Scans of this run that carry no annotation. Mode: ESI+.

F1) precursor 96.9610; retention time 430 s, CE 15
- main peaks, 20-100%: 62.526; 70.197; 76.780

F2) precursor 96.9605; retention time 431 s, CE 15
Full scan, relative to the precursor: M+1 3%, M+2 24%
- main peaks, 20-100%: 70.020; 80.041; 89.956; 91.945

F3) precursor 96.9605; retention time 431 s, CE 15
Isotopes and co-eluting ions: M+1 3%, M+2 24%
- main peaks, 20-100%: 81.348

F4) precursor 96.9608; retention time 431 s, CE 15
- main peaks, 20-100%: 51.963; 62.084; 70.076; 84.100; 92.860

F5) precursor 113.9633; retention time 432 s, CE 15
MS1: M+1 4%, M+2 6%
- main peaks, 20-100%: 60.200

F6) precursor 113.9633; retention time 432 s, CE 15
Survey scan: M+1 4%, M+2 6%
- main peaks, 20-100%: 78.807; 96.962

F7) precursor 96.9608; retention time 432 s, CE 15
- main peaks, 20-100%: 59.261; 61.562; 62.185; 70.449; 74.676; 76.724; 77.412; 86.345
- other peaks, 0-20%: 50.408; 56.491; 57.218; 60.792; 63.750; 63.980; 70.415; 70.465; 73.022; 85.422

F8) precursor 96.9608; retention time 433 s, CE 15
- main peaks, 20-100%: 81.172

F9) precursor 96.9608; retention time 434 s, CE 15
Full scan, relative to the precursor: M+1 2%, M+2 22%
- main peaks, 20-100%: 66.390

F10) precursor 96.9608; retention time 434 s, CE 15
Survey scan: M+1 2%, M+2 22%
- main peaks, 20-100%: 68.606

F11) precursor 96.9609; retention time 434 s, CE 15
- main peaks, 20-100%: 65.876; 84.745; 88.488

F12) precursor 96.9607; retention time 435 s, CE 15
- main peaks, 20-100%: 67.399

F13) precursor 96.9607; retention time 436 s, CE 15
- main peaks, 20-100%: 58.170

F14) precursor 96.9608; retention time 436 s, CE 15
- main peaks, 20-100%: 60.500

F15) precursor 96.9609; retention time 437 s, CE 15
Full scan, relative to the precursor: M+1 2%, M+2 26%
- main peaks, 20-100%: 66.225

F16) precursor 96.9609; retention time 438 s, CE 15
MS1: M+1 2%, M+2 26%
- main peaks, 20-100%: 51.777; 75.524

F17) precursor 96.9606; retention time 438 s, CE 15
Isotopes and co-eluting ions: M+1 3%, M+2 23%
- main peaks, 20-100%: 74.900; 80.073; 81.373

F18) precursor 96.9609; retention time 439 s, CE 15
- main peaks, 20-100%: 80.014

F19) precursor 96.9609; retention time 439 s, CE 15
- main peaks, 20-100%: 95.606

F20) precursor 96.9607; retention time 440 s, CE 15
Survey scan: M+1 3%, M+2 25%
- main peaks, 20-100%: 75.434; 79.384

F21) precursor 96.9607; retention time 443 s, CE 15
- main peaks, 20-100%: 93.839

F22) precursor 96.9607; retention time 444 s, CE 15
- main peaks, 20-100%: 57.496

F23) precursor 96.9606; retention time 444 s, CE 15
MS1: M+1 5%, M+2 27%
- main peaks, 20-100%: 83.000; 95.392

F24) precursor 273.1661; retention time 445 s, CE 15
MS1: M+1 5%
- main peaks, 20-100%: 111.868; 111.891; 148.912; 158.892; 173.929; 231.079; 242.077; 273.167
- other peaks, 0-20%: 98.985; 172.863; 173.867

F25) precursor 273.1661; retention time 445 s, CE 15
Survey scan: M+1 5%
- main peaks, 20-100%: 273.162
- other peaks, 0-20%: 146.917; 160.882; 175.990; 179.997; 190.876; 196.015; 201.100; 204.238

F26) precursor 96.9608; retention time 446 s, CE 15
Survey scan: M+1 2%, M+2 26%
- main peaks, 20-100%: 52.960; 86.147; 92.086

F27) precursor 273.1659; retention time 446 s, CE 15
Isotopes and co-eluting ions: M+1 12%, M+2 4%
- main peaks, 20-100%: 273.165
- other peaks, 0-20%: 128.057; 138.866; 149.924; 152.057; 171.864; 172.863; 199.029; 258.084

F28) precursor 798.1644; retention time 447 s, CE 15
- main peaks, 20-100%: 544.292; 668.551; 690.690; 729.414; 742.139; 749.526; 756.728; 764.151; 766.218; 768.971; 776.074; 780.416; 791.022; 794.326; 795.045
- other peaks, 0-20%: 387.253; 716.669; 722.876

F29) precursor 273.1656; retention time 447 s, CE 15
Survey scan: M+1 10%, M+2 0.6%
- main peaks, 20-100%: 270.020; 273.167
- other peaks, 0-20%: 51.080; 81.043; 103.074; 150.915; 157.858; 159.082; 160.885; 196.884; 196.915; 220.235; 232.918

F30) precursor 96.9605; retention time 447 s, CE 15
- main peaks, 20-100%: 72.876; 84.832; 94.052

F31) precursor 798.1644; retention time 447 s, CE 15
- main peaks, 20-100%: 120.082; 168.045; 655.095; 667.031; 680.483; 692.286; 701.416; 711.437; 718.884; 729.899; 735.977; 737.427; 748.969; 750.128; 751.210; 761.002; 783.663; 795.539

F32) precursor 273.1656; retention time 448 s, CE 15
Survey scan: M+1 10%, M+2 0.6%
- main peaks, 20-100%: 273.164
- other peaks, 0-20%: 84.961; 111.888; 112.915; 145.854; 151.053; 154.079; 155.860; 157.901; 168.876; 173.859; 192.878

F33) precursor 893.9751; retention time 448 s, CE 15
- main peaks, 20-100%: 772.411; 791.547; 806.140; 831.263; 836.194; 838.738; 849.062; 857.559; 858.701; 869.658; 877.503; 879.647; 880.698; 882.665; 883.111; 886.894; 890.875; 892.003

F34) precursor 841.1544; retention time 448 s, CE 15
- main peaks, 20-100%: 129.102; 631.635; 717.429; 773.872; 790.652; 796.883; 805.799; 820.085; 821.707; 825.892; 826.682; 827.951; 831.054; 832.838; 836.225; 837.214; 838.593; 839.270

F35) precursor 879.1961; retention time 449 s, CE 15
- main peaks, 20-100%: 84.080; 736.033; 759.699; 821.433; 835.279; 836.591; 838.821; 848.425; 848.682; 849.463; 857.520; 859.354; 863.643; 875.432
- other peaks, 0-20%: 774.169; 794.550; 796.852; 873.699

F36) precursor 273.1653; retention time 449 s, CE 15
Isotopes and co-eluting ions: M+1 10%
- main peaks, 20-100%: 273.166
- other peaks, 0-20%: 149.033; 155.861; 156.890; 180.075; 180.990; 185.062; 193.911; 249.892

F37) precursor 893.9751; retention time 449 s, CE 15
- main peaks, 20-100%: 717.938; 824.486; 825.001; 862.531; 866.730; 883.250; 885.337; 886.152; 888.203; 888.869; 890.226; 890.610; 891.649; 891.722; 891.771; 892.320; 892.345; 893.970

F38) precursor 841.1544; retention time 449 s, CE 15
- main peaks, 20-100%: 86.096; 120.081; 129.102; 699.717; 717.934; 773.964; 782.417; 788.340; 822.567; 825.300; 827.058; 830.544; 831.089; 831.135; 831.450; 837.442; 837.612; 838.244

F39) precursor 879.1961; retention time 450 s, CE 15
- main peaks, 20-100%: 84.081; 471.492; 639.922; 706.908; 713.309; 752.273; 757.444; 770.620; 777.263; 790.333; 823.327; 835.177; 853.309; 854.965; 862.794; 869.705; 872.655; 877.289

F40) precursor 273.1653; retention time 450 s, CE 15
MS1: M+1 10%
- main peaks, 20-100%: 128.876; 203.040; 273.168
- other peaks, 0-20%: 111.895; 122.965; 127.862; 129.070; 142.863; 144.973; 147.922; 172.862; 183.816; 188.115; 216.128; 248.215; 253.795; 261.146; 270.815

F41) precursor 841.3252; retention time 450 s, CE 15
- main peaks, 20-100%: 84.045; 120.080; 129.102; 698.700; 706.806; 754.549; 774.589; 788.422; 815.118; 817.933; 822.015; 824.498; 830.863; 831.259; 834.812; 836.364; 839.762; 841.314

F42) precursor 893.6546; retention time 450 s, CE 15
- main peaks, 20-100%: 84.082; 129.102; 802.679; 824.495; 830.415; 869.491; 869.910; 870.098; 875.832; 875.975; 878.208; 879.836; 880.652; 880.703; 880.911; 890.998; 891.946; 892.038

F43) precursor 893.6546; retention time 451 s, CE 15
- main peaks, 20-100%: 84.081; 129.101; 631.408; 699.388; 717.423; 717.931; 804.980; 824.991; 862.058; 870.422; 871.051; 872.389; 882.267; 883.685; 884.001; 890.771; 891.041; 891.713

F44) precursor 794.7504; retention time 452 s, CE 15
- main peaks, 20-100%: 84.080; 86.096; 129.102; 342.129; 665.707; 717.432; 717.937; 746.384; 760.060; 777.165; 781.534; 784.145; 785.409; 790.689; 791.744; 791.798; 791.952; 792.790

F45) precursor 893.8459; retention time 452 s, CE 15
- main peaks, 20-100%: 120.081; 129.102; 655.426; 717.431; 784.873; 810.508; 824.495; 826.007; 829.548; 832.464; 836.802; 838.201; 841.488; 868.458; 875.891; 890.658; 891.915; 893.841

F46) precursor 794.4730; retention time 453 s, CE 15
- main peaks, 20-100%: 84.044; 86.096; 120.080; 129.103; 593.676; 659.368; 699.061; 717.428; 717.932; 766.540; 771.974; 773.969; 775.885; 779.775; 779.946; 789.632; 792.907; 792.963

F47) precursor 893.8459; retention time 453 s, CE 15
- main peaks, 20-100%: 84.081; 86.096; 129.103; 717.427; 717.926; 718.437; 779.266; 824.995; 825.501; 849.281; 865.843; 883.078; 884.918; 890.127; 890.707; 891.634; 891.725; 893.839

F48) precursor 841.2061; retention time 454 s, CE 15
- main peaks, 20-100%: 120.081; 129.102; 699.058; 699.386; 699.726; 717.424; 717.931; 764.870; 824.496; 824.512; 824.991; 827.061; 830.953; 832.821; 837.768; 839.190; 839.264; 839.431

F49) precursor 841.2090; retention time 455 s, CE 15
- main peaks, 20-100%: 84.044; 84.080; 86.096; 120.080; 129.102; 699.378; 717.430; 773.969; 795.798; 806.343; 810.988; 822.780; 824.494; 824.997; 825.982; 828.545; 834.051; 837.650

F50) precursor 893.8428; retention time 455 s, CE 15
- main peaks, 20-100%: 86.096; 129.103; 685.538; 699.387; 717.433; 717.925; 824.495; 824.991; 846.300; 852.449; 883.014; 883.092; 887.413; 890.019; 890.632; 891.711; 891.847; 893.839

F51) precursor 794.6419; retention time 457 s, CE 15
- main peaks, 20-100%: 84.044; 84.081; 86.096; 120.080; 129.102; 342.125; 574.867; 684.936; 717.431; 717.931; 755.615; 768.787; 769.315; 778.014; 779.826; 790.601; 790.861; 792.878

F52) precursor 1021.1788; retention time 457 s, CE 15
- main peaks, 20-100%: 790.674; 824.491; 890.510; 917.983; 919.978; 993.158; 1005.048; 1008.009; 1009.813; 1014.549; 1016.308; 1018.396; 1018.543; 1018.663; 1019.014; 1019.072; 1019.363; 1021.181

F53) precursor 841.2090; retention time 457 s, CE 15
- main peaks, 20-100%: 84.080; 86.096; 120.080; 129.101; 187.143; 574.864; 631.411; 717.429; 792.690; 812.705; 824.995; 829.070; 831.971; 835.532; 838.199; 839.079; 839.196; 839.319

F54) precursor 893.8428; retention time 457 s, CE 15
- main peaks, 20-100%: 86.096; 129.101; 342.128; 631.403; 699.051; 717.428; 717.927; 794.948; 824.491; 824.994; 861.826; 872.209; 885.269; 889.654; 889.757; 891.064; 891.902; 893.839

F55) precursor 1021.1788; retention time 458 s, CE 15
- main peaks, 20-100%: 717.434; 717.932; 824.492; 985.023; 998.062; 1004.461; 1005.101; 1009.209; 1009.246; 1013.345; 1014.763; 1015.590; 1015.642; 1016.778; 1016.960; 1017.001; 1018.532; 1021.170

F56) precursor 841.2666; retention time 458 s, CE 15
- main peaks, 20-100%: 84.080; 86.097; 129.103; 503.593; 710.182; 717.430; 717.930; 738.089; 753.137; 788.881; 795.089; 798.357; 799.327; 815.407; 820.113; 824.498; 829.195; 837.632

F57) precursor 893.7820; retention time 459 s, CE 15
- main peaks, 20-100%: 120.080; 129.101; 631.404; 717.432; 728.164; 795.329; 824.494; 824.997; 862.996; 867.760; 876.649; 881.097; 883.231; 884.058; 891.252; 891.504; 891.902; 893.777

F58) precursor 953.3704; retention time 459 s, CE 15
- main peaks, 20-100%: 953.363
- other peaks, 0-20%: 84.081; 129.102; 717.428; 773.970; 824.486; 824.501; 824.992; 881.377; 915.524; 928.152; 932.700; 938.875; 942.561; 942.903; 949.175; 949.685; 951.149

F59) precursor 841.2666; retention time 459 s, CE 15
- main peaks, 20-100%: 84.080; 86.097; 120.080; 129.102; 205.254; 717.433; 717.927; 781.729; 815.811; 820.588; 824.492; 824.995; 826.324; 829.852; 834.232; 837.616; 838.441; 839.327

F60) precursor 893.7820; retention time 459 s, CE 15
- main peaks, 20-100%: 84.081; 129.103; 574.864; 717.429; 717.934; 824.489; 824.502; 824.996; 853.226; 859.246; 871.882; 883.170; 884.214; 885.405; 888.687; 891.396; 891.919; 893.774

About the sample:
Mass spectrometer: Waters SYNAPT G2-S
